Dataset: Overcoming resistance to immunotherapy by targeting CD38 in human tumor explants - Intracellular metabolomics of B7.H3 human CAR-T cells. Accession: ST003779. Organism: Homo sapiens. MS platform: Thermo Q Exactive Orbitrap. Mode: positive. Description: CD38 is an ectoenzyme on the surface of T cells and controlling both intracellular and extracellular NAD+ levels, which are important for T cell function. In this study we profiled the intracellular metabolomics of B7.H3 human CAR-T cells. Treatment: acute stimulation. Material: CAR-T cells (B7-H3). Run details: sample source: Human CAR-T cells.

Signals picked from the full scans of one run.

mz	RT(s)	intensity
152.082	232	3.5e6
126.103	232	3.5e6
125.082	232	3.5e6
217.120	232	3.4e6
169.109	232	3.4e6
126.066	232	3.4e6
149.083	232	3.4e6
167.093	232	3.2e6
220.120	232	3.2e6
139.098	232	3.2e6
156.077	232	3.2e6
150.076	234	9.3e6
155.045	234	3.8e6
215.067	235	4.6e6
150.113	235	3.2e6
244.129	236	4.1e6
196.061	237	3.6e6
85.076	240	8.7e6
172.061	243	1.1e7
279.059	243	8.1e6
229.082	244	6.4e6
252.108	244	3.2e6
215.103	248	1.1e7
232.082	248	8.2e6
120.066	248	7.2e6
162.076	248	7.2e6
120.066	250	6.3e6
180.087	251	4.8e8
257.077	251	7.8e7
162.076	251	7.9e6
284.061	254	5.0e6
85.076	254	4.3e6
130.050	255	7.1e6
368.136	255	6.2e6
180.080	255	3.5e6
180.095	255	3.3e6
157.097	256	3.4e7
124.087	257	1.8e7
130.050	259	8.3e6
125.071	259	8.1e6
